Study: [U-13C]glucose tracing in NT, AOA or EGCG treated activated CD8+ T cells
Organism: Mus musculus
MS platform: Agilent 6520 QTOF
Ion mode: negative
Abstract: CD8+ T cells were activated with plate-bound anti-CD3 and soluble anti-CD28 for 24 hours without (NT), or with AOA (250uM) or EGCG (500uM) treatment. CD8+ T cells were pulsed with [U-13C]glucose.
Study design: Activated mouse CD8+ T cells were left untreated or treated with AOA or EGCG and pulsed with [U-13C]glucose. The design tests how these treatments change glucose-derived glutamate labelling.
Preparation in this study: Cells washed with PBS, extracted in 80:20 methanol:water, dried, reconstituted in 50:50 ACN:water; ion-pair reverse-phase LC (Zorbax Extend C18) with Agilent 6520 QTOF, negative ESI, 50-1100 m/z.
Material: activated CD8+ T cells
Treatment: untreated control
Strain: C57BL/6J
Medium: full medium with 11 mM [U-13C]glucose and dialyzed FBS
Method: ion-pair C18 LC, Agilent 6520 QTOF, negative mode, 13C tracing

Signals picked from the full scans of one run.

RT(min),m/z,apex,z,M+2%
3.80,535.021,1.3e3,-,-
3.80,278.999,1.3e3,-,-
3.80,213.067,1.3e3,-,-
3.80,575.021,1.2e3,1,-
3.80,569.027,1.2e3,-,-
3.80,565.025,1.2e3,-,-
3.80,683.019,1.1e3,-,-
3.80,194.991,2.7e3,-,-
3.80,213.008,2.0e3,-,-
3.80,395.014,1.7e3,-,-
3.80,311.007,1.5e3,-,-
3.80,180.999,1.3e3,-,-
3.80,425.017,1.3e3,-,-
3.81,103.004,4.6e3,-,-
3.81,162.067,2.7e3,-,-
3.81,423.013,1.7e3,-,-
3.81,377.014,1.7e3,-,-
3.81,401.019,1.6e3,-,-
3.81,251.009,1.4e3,-,-
3.81,519.018,1.4e3,-,-
3.81,501.020,1.3e3,-,-
3.81,173.009,1.2e3,-,-
3.81,465.014,1.2e3,1,-
3.81,447.016,1.4e3,-,-
3.82,333.013,1.8e3,1,-
3.82,503.013,1.3e3,-,-
3.82,170.998,1.3e3,-,-
3.82,369.008,1.6e3,-,-
3.82,393.011,1.6e3,-,-
3.82,247.001,1.6e3,-,-
3.82,347.006,1.4e3,-,-
3.82,461.015,1.2e3,1,-
3.82,605.029,1.1e3,-,-
3.82,323.009,2.1e3,-,-
3.82,497.018,1.4e3,-,-
3.82,173.014,1.2e3,-,-
3.83,385.006,1.9e3,1,-
3.83,287.009,1.5e3,-,-
3.83,203.045,1.5e3,-,-
3.83,131.028,1.2e3,-,-
3.83,149.035,4.4e3,-,-
3.83,225.000,1.7e3,-,-
3.83,301.003,1.7e3,-,-
3.83,353.010,1.5e3,-,-
3.84,459.015,1.3e3,-,-
3.84,683.018,1.2e3,-,-
3.84,541.017,1.2e3,-,-
3.84,105.019,2.4e3,-,-
3.84,244.999,2.1e3,-,-
3.84,251.004,1.6e3,-,-
3.84,239.002,1.6e3,-,-
3.84,413.017,1.5e3,-,-
3.84,361.003,1.5e3,-,-
3.84,505.020,1.4e3,-,-
3.84,453.015,1.4e3,-,-
3.84,188.991,1.4e3,-,-
3.84,445.015,1.6e3,-,-
3.84,237.057,1.4e3,-,-
3.84,246.064,1.4e3,-,-
3.84,263.007,1.3e3,-,-
3.84,475.012,1.3e3,-,-
3.84,219.000,1.2e3,-,-
3.84,517.020,1.2e3,-,-
3.85,129.023,4.2e3,-,-
3.85,296.996,2.0e3,-,-
3.85,151.042,1.8e3,-,-
3.85,483.021,1.5e3,-,-
3.85,213.003,1.4e3,-,-
3.85,347.009,1.2e3,-,-
3.85,421.015,1.2e3,-,-
3.85,381.015,1.6e3,-,-
3.85,345.008,1.5e3,-,-
3.85,339.008,1.5e3,-,-
3.85,170.994,1.3e3,-,-
3.86,273.010,1.7e3,-,-
3.86,395.014,1.5e3,-,-
3.86,281.010,1.5e3,-,-
3.86,383.012,1.6e3,-,-
3.86,531.009,1.4e3,-,-
3.86,525.025,1.2e3,-,-
3.86,335.004,2.2e3,-,-
3.86,449.010,1.8e3,-,-
3.86,401.069,1.3e3,-,-
3.87,331.009,1.5e3,-,-
3.87,255.009,1.2e3,-,-
3.87,333.008,1.4e3,-,-
3.87,397.012,1.3e3,-,-
3.87,423.010,1.3e3,-,-
3.87,311.011,1.2e3,-,-
3.87,630.991,1.2e3,-,-
3.88,234.052,4.0e3,-,-
3.88,232.051,3.2e3,-,-
3.88,148.040,2.4e3,-,-
3.88,325.001,1.5e3,-,-
3.88,361.009,1.3e3,-,-
3.88,365.013,1.3e3,-,-
3.88,369.012,1.4e3,-,-
3.88,319.008,1.4e3,-,-
3.88,425.010,1.3e3,-,-
3.88,263.003,1.2e3,-,-
3.88,235.003,2.5e3,-,-
3.88,309.006,2.0e3,-,-
3.88,291.017,1.9e3,-,-
3.88,289.024,1.8e3,-,-
3.88,296.998,1.3e3,-,-
3.89,236.058,3.3e3,-,-
3.89,301.005,1.6e3,-,-
3.89,237.058,1.5e3,-,-
3.89,451.017,1.4e3,-,-
3.89,225.001,1.4e3,-,-
3.89,305.013,1.5e3,-,-
3.89,333.011,1.4e3,-,-
3.89,545.018,1.2e3,-,-
3.89,429.021,1.1e3,-,-
3.90,148.051,2.8e3,-,-
3.90,417.005,1.7e3,-,-
3.90,351.008,1.5e3,-,-
3.90,415.019,1.4e3,-,-
3.90,285.126,1.3e3,-,-
3.90,185.005,1.2e3,-,-
3.90,146.045,2.1e3,-,-
3.90,413.011,1.7e3,-,-
3.90,193.022,1.7e3,-,-
3.90,253.002,1.4e3,-,-
3.90,327.008,1.2e3,-,-
3.91,391.004,1.3e3,-,-
3.91,379.008,1.2e3,-,-
3.91,245.986,1.8e3,-,-
3.91,175.022,1.7e3,-,-
3.91,309.002,1.7e3,-,-
3.91,353.009,1.2e3,-,-
3.92,115.047,3.1e3,-,-
3.92,139.006,1.7e3,-,-
3.92,247.032,1.3e3,-,-
3.93,291.020,1.4e3,-,-
3.93,69.069,1.4e3,-,-
3.93,331.005,1.4e3,-,-
3.93,267.009,1.2e3,-,-
3.93,319.003,1.2e3,-,-
3.94,303.002,1.3e3,-,-
3.94,268.997,1.3e3,-,-
3.94,359.003,1.3e3,-,-
3.95,252.997,1.3e3,-,-
3.95,369.003,1.2e3,-,-
3.95,203.003,1.3e3,-,-
3.97,234.049,1.8e3,-,-
3.97,247.023,1.3e3,-,-
3.99,289.029,1.2e3,-,-
4.01,174.040,1.9e3,-,-
4.02,281.040,2.2e3,-,-
4.03,280.040,3.3e3,-,-
4.03,291.026,1.5e3,-,-
4.04,289.025,1.2e3,-,-
4.04,274.026,3.0e3,-,-
4.04,217.992,1.4e3,-,-
4.05,220.990,2.5e3,-,-
4.05,118.014,2.4e3,-,-
4.07,188.040,4.5e3,-,-
4.08,117.012,4.3e3,-,-
4.08,245.985,1.4e3,-,-
4.08,982.997,1.9e3,-,-
4.08,110.977,1.2e3,-,-
4.08,119.021,1.2e3,-,-
4.10,171.011,2.7e3,-,-
4.11,145.003,1.2e3,-,-
4.12,274.025,1.9e3,-,-
4.12,116.007,1.7e3,-,-
4.12,112.012,3.0e3,-,-
4.12,226.985,2.9e3,-,-
4.13,131.025,4.2e3,-,-
4.13,86.032,2.8e3,-,-
4.13,100.932,1.3e3,-,-
4.13,179.031,4.3e3,-,-
4.13,116.011,1.6e3,-,-
4.13,111.009,1.3e3,-,-
4.13,88.039,1.2e3,-,-
4.14,281.031,1.4e3,-,-
4.14,87.035,1.2e3,-,-
4.14,291.007,1.3e3,-,-
4.14,209.003,1.4e3,-,-
4.15,128.030,1.4e3,-,-
4.15,119.026,1.4e3,-,-
4.15,244.995,1.2e3,-,-
4.15,116.007,1.7e3,-,-
4.16,457.237,2.4e3,1,-
4.16,268.996,1.1e3,-,-
4.16,71.014,1.5e3,-,-
4.16,323.008,1.2e3,-,-
4.17,182.990,1.5e3,-,-
4.17,417.006,1.2e3,-,-
4.17,241.006,1.6e3,-,-
4.17,194.992,1.5e3,-,-
4.17,273.014,1.2e3,-,-
4.17,226.988,2.5e3,-,-
4.17,337.010,1.2e3,-,-
4.17,341.005,1.2e3,-,-
4.18,278.084,1.3e3,-,-
4.18,373.005,1.3e3,-,-
4.19,435.252,2.0e3,1,-
4.19,175.024,3.4e3,-,-
4.19,119.024,1.5e3,-,-
4.19,259.002,1.4e3,-,-
4.20,128.019,2.4e3,-,-
4.20,244.993,1.3e3,-,-
4.20,176.998,1.4e3,-,-
4.20,176.043,1.2e3,-,-
4.21,194.990,1.5e3,-,-
4.23,355.014,1.2e3,-,-
4.23,296.986,2.1e3,-,-
4.24,531.282,1.6e3,-,-
4.24,449.149,4.2e3,1,-
4.24,482.296,2.0e3,1,-
4.25,221.075,1.3e3,-,-
4.25,159.012,1.4e3,-,-
4.25,177.001,1.2e3,-,-
4.26,355.009,1.3e3,-,-
4.26,161.010,1.5e3,-,-
4.26,241.005,1.2e3,-,-
4.28,119.035,1.9e3,-,-
4.28,157.024,1.3e3,-,-
4.28,144.994,2.6e3,-,-
4.29,556.291,2.0e3,-,-
4.29,559.310,1.3e3,1,-
4.29,555.285,2.3e3,-,-
4.29,557.299,2.0e3,-,-
4.30,552.273,1.6e3,-,-
4.30,558.304,1.3e3,-,-
4.30,191.053,3.0e3,-,-
4.30,280.134,1.5e3,-,-
4.30,194.991,1.3e3,-,-
4.31,176.999,1.3e3,-,-
4.32,531.283,3.5e3,-,-
4.32,532.287,2.2e3,-,-
4.32,287.143,1.6e3,-,-
4.32,274.127,2.6e3,2,-
4.33,547.261,1.2e3,1,-
4.35,189.033,1.6e3,-,-
4.36,296.988,1.8e3,-,-
4.36,163.059,1.6e3,-,-
4.36,122.976,1.7e3,-,-
4.38,181.071,1.6e3,-,-
4.38,296.987,1.9e3,-,-
4.39,128.020,1.7e3,-,-
4.40,259.112,1.9e3,-,-
4.40,140.987,1.3e3,-,-
4.40,241.757,1.2e3,-,-
4.41,465.144,1.9e3,-,-
4.42,287.705,1.7e3,-,-
4.43,285.707,1.9e3,-,-
4.43,333.652,1.4e3,-,-
4.43,329.656,2.3e3,-,-
4.44,331.655,2.5e3,-,-
4.44,222.763,1.4e3,-,-
4.44,296.685,2.0e3,-,-
4.44,560.313,1.2e3,-,-
4.45,294.688,2.1e3,-,-
4.45,559.314,1.8e3,-,-
4.45,78.918,1.6e3,-,-
4.45,373.606,3.2e3,-,-
4.45,999.925,2.2e3,1,92
4.45,80.916,1.4e3,-,-
4.45,555.285,3.7e3,-,-
4.45,557.298,3.3e3,-,-
4.45,377.602,3.2e3,-,-
4.45,556.292,2.8e3,-,-
4.45,552.274,2.4e3,1,-
4.45,558.302,2.0e3,-,-
4.47,532.286,3.6e3,1,-
4.49,226.992,4.6e3,-,-
4.50,305.015,1.9e3,-,-
4.50,524.333,1.2e3,1,-
4.52,296.984,1.7e3,-,-
4.53,128.011,4.6e3,-,-
4.53,172.994,3.0e3,-,-
4.53,464.314,1.5e3,-,-
4.55,612.329,2.9e3,1,-
4.55,614.346,2.3e3,1,-
4.56,154.062,1.2e3,-,-
4.56,590.343,1.9e3,1,-
4.56,527.288,1.2e3,-,-
4.57,588.330,4.2e3,1,-
4.57,558.330,1.8e3,1,36
4.57,508.339,1.3e3,1,-
4.57,571.370,1.4e3,1,-
4.58,556.323,1.7e3,-,-
4.59,436.282,2.6e3,1,-
4.59,175.062,2.1e3,-,-
4.59,503.288,1.5e3,-,-
4.59,439.293,1.7e3,1,-
4.59,506.325,1.2e3,1,-
4.60,189.078,3.1e3,-,-
4.60,554.356,2.6e3,-,-
4.60,187.071,1.8e3,-,-
4.61,194.991,1.4e3,-,-
4.61,564.331,1.9e3,1,-
4.62,552.366,2.5e3,-,-
4.62,553.372,2.7e3,-,-
4.62,555.377,2.6e3,1,69
4.62,554.370,2.0e3,-,-
4.62,551.367,2.0e3,-,-
4.62,182.989,1.6e3,-,-
4.62,549.358,1.2e3,-,-
4.63,530.303,2.8e3,1,-
4.63,226.990,3.2e3,-,-
4.64,163.059,1.8e3,-,-
4.64,538.315,3.7e3,1,-
4.64,194.995,1.3e3,-,-
4.64,464.317,1.2e3,-,-
4.65,612.332,2.5e3,1,-
4.65,614.346,2.3e3,1,-
4.65,526.326,2.1e3,-,-
4.66,483.317,1.5e3,-,-
4.66,588.330,4.2e3,1,-
4.66,590.342,2.2e3,-,-
4.66,558.329,1.4e3,-,-
4.66,296.983,1.4e3,-,-
4.67,571.369,1.3e3,-,-
4.67,481.308,2.8e3,1,-
4.67,305.025,1.2e3,-,-
4.68,100.958,1.4e3,-,-
4.68,478.293,3.4e3,1,-
4.68,114.994,1.7e3,-,-
4.68,556.324,1.5e3,-,-
4.68,506.324,1.2e3,-,-
4.69,512.299,1.7e3,-,-
4.69,220.092,1.9e3,-,-
4.69,503.287,1.2e3,-,-
4.70,436.282,2.4e3,1,-
4.70,439.291,1.4e3,-,-
4.70,564.330,2.4e3,-,-
4.70,163.021,1.4e3,-,-
4.71,552.366,2.4e3,-,-
4.71,136.023,1.2e3,-,-
4.72,555.378,3.5e3,1,50
4.72,452.278,3.2e3,1,-
4.72,530.302,3.1e3,1,-
4.72,553.372,2.6e3,-,-
4.72,455.288,2.3e3,1,-
4.72,551.366,1.8e3,-,-
4.72,557.387,1.6e3,-,-
4.73,538.315,3.4e3,1,-
4.74,526.328,2.4e3,-,-
4.74,296.985,1.2e3,-,-
4.75,500.280,1.3e3,-,-
4.76,967.005,1.8e3,-,-
4.77,478.293,3.2e3,1,-
4.77,512.298,1.9e3,1,-
4.77,273.053,1.3e3,-,-
4.80,455.288,3.1e3,1,-
4.80,452.277,3.8e3,1,-
4.81,296.987,1.3e3,-,-
4.82,128.012,1.5e3,-,-
4.83,248.078,4.5e3,-,-
4.83,362.071,3.2e3,-,-
4.83,284.054,2.3e3,-,-
4.83,294.084,2.0e3,-,-
4.83,286.058,1.6e3,-,-
4.84,249.080,1.9e3,-,-
4.84,363.073,1.4e3,-,-
4.84,250.085,2.0e3,-,-
4.84,243.061,1.6e3,-,-
4.84,296.985,1.4e3,-,-
4.84,364.077,1.6e3,-,-
4.85,357.046,1.3e3,-,-
4.87,233.066,1.8e3,-,-
4.87,136.033,3.1e3,-,-
4.88,128.012,1.7e3,-,-
4.88,233.069,2.0e3,-,-
4.88,137.036,1.3e3,-,-
4.90,197.039,1.3e3,-,-
4.90,170.997,1.5e3,-,-
4.91,196.036,2.8e3,-,-
4.91,195.032,4.6e3,-,-
4.92,194.029,2.9e3,-,-
4.92,289.103,1.3e3,-,-
4.94,209.066,1.2e3,-,-
4.95,178.045,1.4e3,-,-
4.95,132.030,2.2e3,-,-
4.95,128.959,2.0e3,-,-
4.96,175.034,4.6e3,-,-
4.96,177.040,2.4e3,-,-
4.96,226.984,1.9e3,-,-
4.96,257.077,1.2e3,-,-
4.96,176.038,1.2e3,-,-
4.96,114.992,1.6e3,-,-
4.99,167.055,2.0e3,-,-
5.00,114.995,1.2e3,-,-
5.04,527.257,2.0e3,-,-
5.05,1034.993,1.8e3,-,-
5.06,522.282,1.5e3,1,-
5.06,128.014,1.2e3,-,-
5.07,528.256,2.6e3,1,-
5.08,306.078,1.4e3,-,-
5.08,138.970,3.6e3,-,-
5.09,296.989,1.4e3,-,-
5.09,276.127,1.4e3,-,-
5.09,982.992,1.3e3,-,-
5.10,245.088,1.8e3,-,-
5.10,114.994,1.4e3,-,-
5.11,245.081,1.2e3,-,-
